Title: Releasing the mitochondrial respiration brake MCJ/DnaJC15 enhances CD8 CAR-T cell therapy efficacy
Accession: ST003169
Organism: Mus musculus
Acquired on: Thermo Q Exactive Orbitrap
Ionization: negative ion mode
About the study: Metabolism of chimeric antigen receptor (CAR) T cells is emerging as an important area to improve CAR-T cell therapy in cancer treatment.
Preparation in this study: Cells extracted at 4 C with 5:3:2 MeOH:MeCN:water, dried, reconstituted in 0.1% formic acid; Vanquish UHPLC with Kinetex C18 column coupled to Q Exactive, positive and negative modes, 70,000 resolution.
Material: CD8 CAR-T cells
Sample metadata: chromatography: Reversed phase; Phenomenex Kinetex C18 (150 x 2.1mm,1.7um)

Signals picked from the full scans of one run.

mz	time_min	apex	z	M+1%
215.092	1.89	7.7e5	1	10
305.161	1.89	1.2e6	1	16
155.071	1.90	7.7e5	-	-
271.155	1.90	7.5e5	1	23
311.169	1.91	2.8e7	1	17
291.200	1.91	2.2e6	1	17
243.160	1.91	1.1e6	-	-
279.164	1.91	9.7e5	1	18
242.176	1.91	4.0e6	1	13
309.174	1.91	1.5e6	1	17
145.963	1.91	1.5e6	-	-
201.113	1.91	6.3e5	-	-
141.017	1.92	1.4e6	-	-
221.121	1.92	7.9e6	-	-
207.106	1.92	1.7e6	-	-
353.200	1.92	1.1e6	1	19
112.986	1.92	7.4e5	-	-
487.255	1.93	9.5e5	1	27
305.216	1.93	8.5e5	-	-
241.145	1.93	7.9e5	1	17
182.989	1.93	7.0e5	-	-
325.184	1.93	2.4e7	1	18
293.179	1.93	7.9e6	1	15
397.227	1.93	6.3e5	-	-
253.145	1.93	1.0e6	1	13
207.106	1.94	1.8e6	-	-
339.200	1.96	1.1e7	1	20
221.121	1.96	8.5e6	1	11
138.020	1.96	1.4e6	-	-
307.195	1.96	1.2e6	-	-
337.206	1.96	1.2e6	1	17
243.160	1.96	1.2e6	1	18
150.002	1.97	2.8e6	-	-
381.232	1.97	8.1e5	-	-
638.368	1.97	7.6e5	-	-
321.211	1.98	1.1e6	1	20
309.171	1.99	1.2e6	1	17
554.346	1.99	1.1e6	1	30
213.150	1.99	6.3e6	1	14
177.092	1.99	6.9e5	1	15
271.192	1.99	6.2e5	1	19
215.165	2.00	1.4e6	1	15
601.323	2.00	7.0e5	1	30
540.331	2.00	6.7e5	-	-
657.349	2.01	7.1e5	1	39
199.134	2.01	7.0e5	-	-
293.176	2.02	7.6e6	1	20
387.239	2.02	1.8e6	1	22
152.035	2.03	8.9e5	-	-
257.176	2.04	6.3e5	-	-
652.383	2.04	6.8e5	-	-
229.181	2.07	7.2e5	1	14
283.264	2.07	1.0e7	-	-
810.529	2.07	2.2e6	1	48
786.529	2.07	1.8e6	-	-
227.165	2.07	1.1e6	1	18
836.540	2.07	9.3e5	-	-
365.164	2.08	1.5e6	-	-
223.028	2.08	1.8e6	1	8
143.108	2.08	1.2e6	1	9
834.529	2.09	5.0e6	1	52
465.305	2.09	1.8e6	1	28
240.059	2.09	8.8e5	-	-
366.222	2.09	8.7e5	-	-
816.576	2.09	6.2e5	-	-
305.176	2.09	7.5e6	1	20
239.060	2.09	5.4e6	1	7
284.268	2.09	2.1e6	-	-
787.533	2.09	8.3e5	1	33
283.192	2.11	6.8e5	1	21
116.929	2.11	1.9e6	-	-
229.145	2.11	5.8e6	1	13
99.009	2.11	1.5e6	-	-
239.129	2.12	2.7e6	1	13
297.171	2.12	7.7e5	1	18
446.170	2.12	6.7e5	-	-
277.145	2.12	4.0e6	1	18
180.067	2.12	6.1e5	-	-
285.207	2.13	9.6e5	-	-
420.250	2.15	6.0e6	1	23
374.245	2.15	4.5e6	1	23
434.266	2.15	4.2e6	1	23
243.197	2.15	1.0e6	-	-
467.287	2.15	1.8e6	1	25
453.271	2.15	1.2e6	-	-
325.079	2.15	1.5e6	-	-
366.222	2.16	1.6e6	-	-
437.241	2.16	9.0e5	1	20
211.134	2.17	1.2e6	1	18
157.123	2.18	1.2e7	1	10
255.197	2.18	3.2e6	1	15
487.419	2.19	1.8e6	1	38
463.328	2.19	7.9e5	1	27
470.261	2.19	6.7e5	-	-
389.273	2.19	6.5e5	-	-
241.181	2.19	6.4e5	-	-
375.294	2.21	5.1e7	1	22
351.203	2.21	1.5e7	1	13
519.391	2.21	4.0e6	1	35
428.874	2.21	1.4e6	1	9
474.879	2.21	6.2e5	-	-
145.963	2.21	1.6e6	-	-
306.197	2.21	7.3e5	-	-
426.877	2.21	6.3e5	-	-
352.202	2.22	6.6e5	-	-
305.197	2.22	9.5e6	-	-
411.170	2.22	1.7e6	1	15
225.150	2.22	1.5e6	1	16
377.299	2.22	1.0e6	1	14
367.215	2.22	9.8e5	-	-
307.194	2.22	7.2e5	-	-
171.139	2.23	1.2e6	-	-
269.212	2.23	8.5e5	-	-
389.292	2.23	7.1e5	-	-
403.289	2.23	7.6e5	-	-
257.176	2.24	4.7e7	1	16
315.254	2.24	2.4e7	1	21
134.895	2.24	2.7e6	-	-
313.079	2.24	1.1e6	-	-
378.250	2.24	1.5e6	1	23
83.050	2.24	9.4e5	-	-
449.294	2.24	8.5e5	1	38
390.312	2.25	2.3e7	-	-
365.218	2.25	1.3e7	-	-
587.471	2.25	7.3e6	1	36
563.381	2.25	2.6e6	-	-
377.290	2.25	1.7e6	-	-
127.040	2.25	6.4e5	-	-
116.929	2.25	9.0e6	-	-
134.895	2.25	2.7e6	-	-
306.201	2.25	1.3e6	-	-
351.231	2.26	3.3e6	1	20
564.384	2.26	9.8e5	-	-
419.152	2.26	8.0e5	1	18
389.309	2.27	9.6e7	-	-
366.222	2.27	1.9e6	-	-
171.139	2.27	5.4e6	1	12
134.895	2.27	2.1e6	-	-
71.014	2.27	1.4e6	-	-
536.381	2.27	1.2e6	-	-
392.309	2.28	8.0e5	-	-
116.929	2.28	1.8e7	-	-
477.344	2.29	6.6e5	1	27
473.385	2.29	6.3e5	-	-
366.222	2.29	1.7e6	-	-
501.435	2.29	1.7e6	1	36
443.242	2.29	9.1e5	-	-
403.325	2.29	7.2e5	-	-
275.054	2.29	6.2e5	-	-
391.315	2.29	2.5e6	-	-
114.934	2.29	1.2e6	-	-
391.306	2.30	2.9e6	-	-
327.254	2.30	1.2e6	1	24
305.176	2.30	6.4e5	-	-
116.929	2.31	2.4e7	-	-
271.228	2.32	2.4e6	1	17
313.239	2.32	1.3e6	-	-
114.934	2.32	1.3e6	-	-
341.174	2.32	4.7e6	-	-
311.169	2.32	2.1e6	1	19
343.171	2.32	2.1e6	1	13
425.185	2.32	1.9e6	1	20
325.184	2.32	1.8e6	-	-
269.212	2.32	1.4e6	-	-
265.148	2.32	1.3e6	-	-
417.341	2.32	1.3e6	-	-
277.184	2.32	7.6e5	1	19
389.293	2.32	7.1e5	-	-
429.250	2.32	7.0e5	1	19
112.986	2.32	6.7e5	-	-
118.927	2.33	7.5e5	-	-
116.929	2.35	2.5e7	-	-
117.929	2.35	3.1e6	-	-
71.014	2.35	1.8e6	-	-
339.200	2.36	9.4e5	-	-
329.288	2.36	6.6e5	-	-
297.244	2.36	1.7e6	-	-
185.155	2.36	1.2e6	-	-
158.939	2.36	9.5e5	-	-
515.450	2.36	6.7e5	1	39
613.560	2.36	6.6e5	-	-
342.178	2.36	6.2e5	-	-
114.934	2.37	1.4e6	-	-
366.222	2.37	1.3e6	-	-
158.939	2.38	1.1e6	-	-
165.041	2.38	6.4e5	-	-
114.934	2.38	1.5e6	-	-
257.176	2.38	1.2e6	-	-
118.927	2.38	8.6e5	-	-
116.929	2.39	2.9e7	-	-
145.963	2.40	1.5e6	-	-
311.202	2.42	1.1e6	1	26
116.929	2.42	2.9e7	-	-
114.934	2.43	1.5e6	-	-
158.939	2.43	1.2e6	-	-
385.260	2.44	6.3e5	1	19
366.222	2.47	8.6e5	-	-
251.096	2.47	6.9e5	-	-
199.170	2.47	3.1e6	-	-
116.929	2.47	3.1e7	-	-
118.927	2.47	9.3e5	-	-
529.466	2.48	2.8e6	1	31
114.934	2.48	1.6e6	-	-
366.222	2.48	7.8e5	-	-
299.259	2.50	8.2e5	1	20
114.934	2.52	1.8e6	-	-
297.244	2.52	7.3e5	-	-
158.939	2.53	1.5e6	1	3
117.929	2.55	4.0e6	-	-
71.014	2.55	1.7e6	-	-
297.153	2.55	9.1e5	1	20
114.934	2.55	1.8e6	-	-
116.929	2.56	3.3e7	1	0
117.929	2.57	3.8e6	-	-
118.927	2.59	1.0e6	-	-
116.929	2.60	3.4e7	-	-
213.186	2.61	6.5e5	1	16
118.927	2.62	1.0e6	-	-
114.934	2.63	1.8e6	-	-
158.939	2.64	1.6e6	-	-
116.929	2.65	3.2e7	-	-
114.934	2.66	1.5e6	-	-
145.963	2.67	1.5e6	-	-
136.892	2.69	6.2e5	-	-
116.929	2.70	3.3e7	-	-
114.934	2.70	1.8e6	-	-
141.017	2.70	1.1e6	-	-
112.986	2.70	6.6e5	-	-
533.406	2.71	4.7e6	1	36
117.929	2.71	4.1e6	-	-
625.561	2.71	8.2e5	1	24
134.895	2.74	2.2e6	-	-
65.015	2.75	8.8e5	-	-
116.929	2.76	3.4e7	-	-
227.202	2.76	4.8e6	1	15
71.014	2.76	1.4e6	-	-
557.497	2.77	2.4e6	1	41
145.963	2.77	1.6e6	-	-
112.986	2.77	6.1e5	-	-
134.895	2.78	2.3e6	-	-
116.929	2.79	3.5e7	-	-
114.934	2.79	1.8e6	-	-
253.217	2.82	2.5e6	1	15
583.513	2.82	8.7e5	1	34
610.542	2.82	7.7e5	1	46
116.929	2.83	4.0e7	-	-
145.963	2.84	1.5e6	-	-
116.929	2.87	3.9e7	-	-
158.939	2.87	2.3e6	-	-
389.293	2.87	6.4e5	1	27
600.513	2.87	2.8e6	1	41
627.532	2.87	7.4e5	1	44
71.014	2.88	1.3e6	-	-
171.067	2.89	6.7e5	-	-
157.052	2.89	6.5e5	-	-
114.934	2.90	1.9e6	-	-
116.929	2.90	3.9e7	-	-
71.014	2.90	1.2e6	1	5
624.557	2.91	1.9e6	-	-
248.080	2.91	8.8e5	-	-
602.509	2.91	8.6e5	-	-
682.472	2.91	8.5e5	-	-
116.929	2.93	4.0e7	-	-
136.892	2.94	1.0e6	-	-
145.963	2.94	1.5e6	-	-
116.929	2.96	4.1e7	-	-
114.934	2.96	2.2e6	-	-
71.014	2.96	1.2e6	-	-
571.513	2.96	6.4e5	1	48
241.217	2.97	1.7e6	1	17
141.017	2.97	8.8e5	-	-
112.986	2.97	6.1e5	-	-
134.895	2.99	2.7e6	-	-
118.927	3.00	1.3e6	-	-
117.929	3.01	4.8e6	-	-
116.929	3.03	4.3e7	1	0
136.892	3.03	1.1e6	-	-
145.963	3.07	1.4e6	-	-
116.929	3.07	3.7e7	1	0
116.929	3.09	4.4e7	-	-
117.929	3.09	5.2e6	-	-
117.929	3.11	4.9e6	-	-
145.963	3.11	1.5e6	-	-
117.929	3.13	5.2e6	-	-
158.939	3.13	3.2e6	-	-
118.927	3.13	1.3e6	-	-
368.266	3.15	1.1e6	-	-
117.929	3.18	5.5e6	-	-
112.986	3.18	6.6e5	-	-
365.265	3.18	1.6e7	1	18
585.528	3.18	8.6e6	1	41
729.626	3.18	8.9e5	1	45
114.934	3.19	2.5e6	-	-
255.233	3.20	3.9e7	1	18
118.927	3.20	1.4e6	-	-
135.895	3.20	6.3e5	-	-
116.929	3.21	4.8e7	-	-
112.986	3.21	6.2e5	-	-
116.929	3.24	4.5e7	-	-
281.249	3.24	2.1e6	1	21
71.014	3.26	8.1e5	-	-
116.929	3.28	4.4e7	1	0
117.929	3.28	5.2e6	-	-
112.986	3.31	6.3e5	-	-
117.929	3.32	5.1e6	-	-
145.963	3.33	1.5e6	-	-
116.929	3.35	4.5e7	1	0
117.929	3.35	5.0e6	-	-
117.929	3.37	5.8e6	-	-
112.986	3.37	6.2e5	-	-
116.929	3.41	4.8e7	-	-
117.929	3.41	5.5e6	-	-
114.934	3.41	2.6e6	-	-
117.929	3.43	5.4e6	-	-
145.963	3.43	1.4e6	-	-
161.914	3.43	6.2e5	-	-
145.963	3.45	1.5e6	-	-
116.929	3.46	4.7e7	-	-
117.929	3.47	5.3e6	-	-
145.963	3.47	1.6e6	-	-
216.854	3.49	1.5e6	-	-
161.914	3.50	6.2e5	-	-
145.963	3.50	1.4e6	-	-
116.929	3.51	4.7e7	-	-
135.895	3.51	6.7e5	-	-
116.929	3.54	4.9e7	-	-
134.895	3.55	5.8e6	-	-
117.929	3.55	5.6e6	-	-
135.895	3.55	6.7e5	-	-
116.929	3.56	5.0e7	-	-
158.939	3.56	4.4e6	-	-
136.892	3.56	1.9e6	-	-
118.927	3.56	1.4e6	1	5
145.963	3.56	1.5e6	-	-
117.929	3.59	5.4e6	-	-
341.174	3.59	4.0e6	1	12
511.359	3.59	3.2e6	-	-
509.362	3.59	8.3e6	-	-
117.929	3.61	5.3e6	-	-
117.929	3.63	4.8e6	-	-
145.963	3.63	1.4e6	-	-
117.929	3.64	5.2e6	-	-
117.929	3.68	5.2e6	1	9
510.365	3.68	2.6e6	-	-
512.362	3.68	9.1e5	-	-
116.929	3.69	4.6e7	1	0
145.963	3.69	1.6e6	-	-
116.929	3.70	4.1e7	-	-
221.121	3.70	2.0e6	-	-
141.017	3.71	7.9e5	-	-
145.963	3.72	1.5e6	-	-
117.929	3.72	4.7e6	-	-
365.219	3.72	2.9e6	-	-
305.197	3.73	2.3e6	1	14
145.963	3.73	1.5e6	-	-
283.264	3.73	1.4e6	1	22
375.294	3.74	1.5e7	1	20
533.406	3.74	4.3e6	1	35
519.391	3.74	2.5e6	1	30
351.203	3.74	1.6e6	-	-
128.035	3.75	1.8e6	-	-
88.004	3.75	1.6e6	-	-
885.550	3.75	1.5e6	1	50
810.529	3.75	1.1e6	1	55
786.529	3.75	7.6e5	1	49
165.019	3.76	3.2e6	1	9
834.529	3.76	1.8e6	1	54
816.576	3.76	7.2e5	1	53
872.566	3.77	7.3e5	1	46
864.561	3.77	6.8e5	1	50
652.383	3.77	7.4e5	1	36
127.001	3.78	1.4e6	-	-
65.015	3.78	7.2e5	-	-
554.346	3.78	6.7e5	-	-
89.024	3.79	1.6e6	1	4
141.017	3.79	5.4e6	1	4
96.960	3.81	1.3e6	-	-
136.892	3.81	1.2e6	-	-
134.895	3.82	3.5e6	-	-
315.254	3.83	2.3e6	1	20
96.970	3.85	1.8e6	-	-
426.022	3.86	6.3e5	-	-
96.970	3.86	3.1e6	-	-
191.020	3.86	2.0e6	1	6
505.989	3.86	1.0e6	-	-
239.078	3.87	6.5e5	-	-
96.970	3.88	4.4e6	-	-
78.959	3.88	9.1e5	-	-
78.959	3.90	9.4e5	-	-
96.970	3.90	4.8e6	-	-
116.929	3.90	3.3e6	-	-
96.970	3.91	4.7e6	-	-
196.895	3.92	3.0e6	-	-
78.959	3.92	9.1e5	-	-
116.929	3.95	3.6e6	-	-
283.264	3.95	1.9e6	1	20
179.014	3.99	2.2e6	-	-
96.970	3.99	3.6e6	-	-
294.831	3.99	1.1e6	1	27
194.906	4.00	2.0e6	-	-
